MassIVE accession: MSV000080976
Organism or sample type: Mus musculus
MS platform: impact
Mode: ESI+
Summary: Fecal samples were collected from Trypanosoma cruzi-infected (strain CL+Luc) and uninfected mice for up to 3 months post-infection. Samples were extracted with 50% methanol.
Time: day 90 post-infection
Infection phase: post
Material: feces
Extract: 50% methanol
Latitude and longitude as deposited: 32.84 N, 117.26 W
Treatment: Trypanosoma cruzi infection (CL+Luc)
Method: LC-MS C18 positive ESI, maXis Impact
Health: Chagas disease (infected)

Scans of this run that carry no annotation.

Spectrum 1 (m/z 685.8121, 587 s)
117.0950 100
133.0893 74
175.1364 61
389.2475 71
447.2851 88
476.3037 61
505.3314 83
682.7797 61
683.1188 55
683.4466 57

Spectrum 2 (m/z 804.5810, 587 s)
117.0953 74
175.1367 66
389.2537 84
447.2943 100
505.3363 94
563.3773 86
621.4206 79
679.4612 66
737.5024 53
800.8661 58

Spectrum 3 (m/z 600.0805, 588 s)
87.0489 46
99.0845 47
108.0905 50
117.0963 97
175.1363 73
389.2529 67
405.2499 57
447.2953 100
505.3391 60
563.3770 53

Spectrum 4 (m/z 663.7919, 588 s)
87.0487 66
99.0845 64
108.0909 57
115.0798 87
117.0956 100
133.0903 60
157.1253 75
175.1362 92
233.1762 65
419.2652 55

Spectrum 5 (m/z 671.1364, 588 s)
117.0949 100
133.0903 58
157.1270 38
175.1370 61
389.2507 40
447.2940 64
483.3048 40
668.1042 63
668.4374 60
668.7713 55

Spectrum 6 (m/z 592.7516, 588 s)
117.0956 100
361.2222 55
389.2532 69
395.2537 76
419.2628 74
424.2751 76
447.2953 80
453.2965 53
482.3176 49
505.3368 57

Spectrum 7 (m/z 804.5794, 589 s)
117.0954 94
175.1367 74
389.2532 97
447.2938 100
505.3353 93
563.3776 83
621.4196 79
679.4626 76
800.8649 94
801.2012 71

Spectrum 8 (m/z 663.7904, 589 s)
108.0903 50
115.0796 53
117.0956 100
133.0913 51
157.1260 51
175.1366 74
389.2514 44
447.2926 45
505.3342 50
595.3645 38

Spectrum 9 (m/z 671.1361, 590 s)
117.0949 100
133.0896 57
175.1366 55
389.2520 68
447.2949 94
454.2865 68
483.3080 61
505.3383 59
512.3285 52
668.7737 50

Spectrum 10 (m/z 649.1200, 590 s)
87.0494 48
108.0897 52
115.0800 51
117.0956 100
133.0902 40
157.1268 55
175.1362 82
233.1783 42
389.2522 50
447.2958 46

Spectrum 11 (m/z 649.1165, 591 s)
87.0490 74
99.0853 50
108.0906 73
115.0803 55
117.0952 100
157.1263 54
175.1370 73
233.1785 49
389.2526 55
447.2960 58

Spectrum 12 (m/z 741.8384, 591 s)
99.0846 1
115.0800 1
117.0953 2
133.0893 1
157.1278 1
175.1364 1
177.1180 1
687.4444 1
727.1517 1
741.8299 100
